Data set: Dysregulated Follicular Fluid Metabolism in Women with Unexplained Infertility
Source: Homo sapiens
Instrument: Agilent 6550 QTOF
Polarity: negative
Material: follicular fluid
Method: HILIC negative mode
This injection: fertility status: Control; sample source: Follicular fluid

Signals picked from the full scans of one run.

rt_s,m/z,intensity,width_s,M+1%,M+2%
1154,416.6044,5.5e2,9,-,-
1154,254.7778,5.0e2,26,-,-
1154,129.8660,4.7e2,24,-,-
1155,185.8769,7.7e2,31,-,-
1155,313.0788,7.4e2,93,-,-
1155,221.9015,6.0e2,35,-,-
1155,247.0447,6.0e2,14,-,-
1155,375.0516,5.2e2,16,-,-
1155,420.6003,4.8e2,39,-,-
1155,190.9300,4.8e2,37,-,-
1155,137.8989,4.4e2,19,-,-
1155,380.9583,4.3e2,23,-,-
1156,217.8563,1.1e3,11,-,-
1156,142.0638,6.9e2,62,-,-
1156,132.0293,6.4e2,6,-,-
1156,257.8775,5.8e2,36,-,-
1156,190.8592,5.1e2,14,-,-
1156,212.9543,4.8e2,18,-,-
1156,341.0090,4.1e2,24,-,-
1156,224.8374,2.7e2,11,-,-
1157,267.8446,7.0e2,9,-,-
1157,315.8329,6.6e2,48,-,-
1157,361.0086,5.9e2,51,-,-
1160,229.8738,1.1e3,23,-,-
1160,356.9898,9.5e2,53,-,-
1160,281.8524,6.0e2,31,-,-
1160,168.9449,5.1e2,12,-,-
1160,175.8281,3.4e2,14,-,-
1161,229.8701,8.3e2,19,-,-
1161,417.6424,7.6e2,74,-,-
1161,194.8590,7.5e2,46,-,-
1161,263.8424,7.1e2,31,-,-
1161,231.8692,5.2e2,25,-,-
1161,130.0651,5.2e2,44,-,-
1161,414.6097,4.0e2,11,-,-
1161,100.9126,3.7e2,19,-,-
1161,201.8789,3.5e2,12,-,-
1161,120.8988,3.3e2,10,-,-
1164,304.0535,8.2e2,61,-,-
1164,170.9419,6.0e2,10,-,-
1164,317.8306,5.7e2,24,-,-
1164,225.8957,5.6e2,48,-,-
1164,257.8800,4.9e2,14,-,-
1164,259.8749,4.2e2,22,-,-
1165,190.9696,9.2e2,22,-,-
1165,123.0080,4.4e2,30,-,-
1165,170.9886,4.0e2,11,-,-
1166,196.8559,9.9e2,142,-,-
1166,230.8436,8.3e2,22,-,-
1167,212.9533,5.7e2,41,-,-
1167,198.8896,5.2e2,14,-,-
1167,210.9967,5.0e2,13,-,-
1167,121.0289,3.6e2,11,-,-
1167,261.8061,3.4e2,7,-,-
1167,491.1934,3.1e2,21,-,-
1168,161.9466,7.0e2,9,-,-
1168,119.9139,6.9e2,36,-,-
1168,256.9537,5.9e2,10,-,-
1168,123.9005,5.2e2,23,-,-
1168,610.0594,3.0e2,8,-,-
1168,176.0427,2.8e2,7,-,-
1169,228.8503,1.1e3,67,-,-
1169,215.8672,9.7e2,196,-,-
1169,416.9933,5.9e2,53,-,-
1169,216.9657,3.7e2,19,-,-
1170,130.9641,9.9e2,34,-,-
1170,138.9158,6.8e2,17,-,-
1170,189.8696,4.9e2,39,-,-
1170,206.9703,4.3e2,25,-,-
1170,104.9273,3.6e2,11,-,-
1170,208.9977,3.2e2,18,-,-
1170,310.8215,3.1e2,10,-,-
1170,202.1050,2.8e2,9,-,-
1171,316.8694,5.5e2,11,-,-
1171,196.9435,4.7e2,54,-,-
1171,228.9568,4.3e2,9,-,-
1172,208.8671,1.0e3,24,-,-
1172,126.8811,4.8e2,45,-,-
1172,319.0223,4.0e2,8,-,-
1172,201.8781,3.9e2,6,-,-
1172,362.0484,3.8e2,7,-,-
1172,182.8979,3.5e2,9,-,-
1175,102.9099,3.6e2,13,-,-
1176,174.0410,5.2e2,15,-,-
1176,196.9050,4.6e2,9,-,-
1176,137.8979,4.0e2,21,-,-
1177,198.9166,9.3e2,33,-,-
1177,134.0176,8.3e2,43,-,-
1177,176.8218,5.9e2,6,-,-
1177,203.8436,4.6e2,21,-,-
1177,319.0163,4.2e2,14,-,-
1178,172.8893,6.3e2,33,-,-
1178,154.9732,5.2e2,16,-,-
1178,232.8318,5.0e2,8,-,-
1178,256.7744,4.2e2,23,-,-
1178,363.0060,3.6e2,17,-,-
1178,244.9597,3.2e2,5,-,-
1179,265.8488,7.7e2,15,-,-
1179,176.9343,6.2e2,24,-,-
1179,198.8512,5.7e2,8,-,-
1179,375.0487,5.1e2,32,-,-
1179,316.8344,3.1e2,14,-,-
1180,261.8449,5.0e2,16,-,-
1180,338.9059,5.0e2,13,-,-
1180,366.0549,4.2e2,9,-,-
1180,172.9577,3.9e2,6,-,-
1181,136.9127,6.2e2,55,-,-
1181,316.8756,5.1e2,58,-,-
1181,256.9538,5.1e2,22,-,-
1181,185.8718,4.7e2,14,-,-
1181,182.9534,4.5e2,18,-,-
1181,123.0065,4.1e2,19,-,-
1182,121.0295,5.6e2,15,-,-
1182,306.0716,4.8e2,17,-,-
1182,180.8983,4.3e2,13,-,-
1183,190.9665,5.8e2,12,-,-
1183,281.0686,4.5e2,26,-,-
1183,163.9400,3.2e2,21,-,-
1184,168.9467,6.4e2,42,-,-
1184,304.9957,3.7e2,8,-,-
1187,112.9815,5.2e2,8,-,-
1187,250.8572,4.0e2,10,-,-
1187,218.8078,4.0e2,33,-,-
1187,137.0249,2.9e2,15,-,-
1187,294.8833,2.6e2,6,-,-
1188,413.5747,5.1e2,8,-,-
1188,101.9232,3.4e2,15,-,-
1189,222.8430,8.0e2,16,-,-
1189,146.9583,5.1e2,9,-,-
1189,228.9588,4.2e2,19,-,-
1190,187.8725,9.2e2,117,-,-
1190,263.8411,6.8e2,23,-,-
1190,220.8091,6.3e2,12,-,-
1190,174.0397,4.9e2,39,-,-
1191,188.8605,9.9e2,127,-,-
1191,184.9489,7.2e2,21,-,-
1191,158.8933,5.5e2,29,-,-
1192,150.8612,5.2e2,28,-,-
1192,306.0539,3.5e2,10,-,-
1192,222.9055,2.9e2,9,-,-
1193,130.8880,1.1e3,48,-,-
1193,206.9376,9.9e2,33,-,-
1193,183.9119,7.5e2,41,-,-
1194,190.9707,9.7e2,17,-,-
1194,216.9250,7.8e2,7,-,-
1194,198.9195,7.5e2,11,-,-
1194,165.8372,5.1e2,11,-,-
1194,234.8326,4.4e2,7,-,-
1195,265.8444,9.2e2,17,-,-
1195,143.8861,8.6e2,114,-,-
1196,416.6074,7.5e2,116,-,-
1196,129.8672,5.2e2,15,-,-
1196,281.8516,4.9e2,37,-,-
1196,216.9655,4.0e2,12,-,-
1196,304.9133,3.0e2,9,-,-
1199,156.9534,4.3e2,12,-,-
1199,176.0432,3.5e2,17,-,-
1200,229.8728,9.6e2,29,-,-
1200,216.9283,7.3e2,15,-,-
1200,137.8972,4.8e2,17,-,-
1200,256.8199,4.3e2,9,-,-
1200,130.0653,3.8e2,16,-,-
1201,194.9460,7.2e2,15,-,-
1201,120.9364,6.2e2,77,-,-
1201,134.0175,6.2e2,23,-,-
1201,190.9660,6.1e2,9,-,-
1201,190.9303,5.2e2,12,-,-
1201,104.9225,4.3e2,12,-,-
1201,278.9191,3.8e2,14,-,-
1201,189.8698,3.7e2,6,-,-
1201,178.8650,3.5e2,21,-,-
1202,365.0190,8.7e2,9,-,-
1202,261.8464,5.0e2,20,-,-
1202,190.8572,5.0e2,27,-,-
1203,239.9018,7.3e2,27,-,-
1203,247.0944,6.7e2,12,-,-
1203,165.8411,6.1e2,12,-,-
1203,190.8919,5.9e2,44,-,-
1203,317.8275,5.2e2,105,-,-
1203,137.0222,4.0e2,20,-,-
1204,234.8301,3.9e2,9,-,-
1204,134.8941,3.6e2,12,-,-
1205,343.0679,8.1e2,30,-,-
1205,138.8648,4.7e2,13,-,-
1206,138.8684,7.5e2,40,-,-
1206,206.9337,7.1e2,9,-,-
1206,222.8435,7.1e2,25,-,-
1206,252.9711,5.7e2,17,-,-
1206,196.8590,5.2e2,10,-,-
1206,193.8602,4.8e2,25,-,-
1206,126.8808,4.8e2,26,-,-
1206,203.8432,4.4e2,15,-,-
1206,150.9470,4.2e2,14,-,-
1206,111.0088,3.4e2,16,-,-
1206,171.0186,3.2e2,10,-,-
1206,163.0028,3.1e2,12,-,-
1206,310.8242,2.8e2,10,-,-
1207,165.9019,4.6e2,56,-,-
1207,154.9929,4.0e2,12,-,-
1208,239.9020,6.6e2,113,-,-
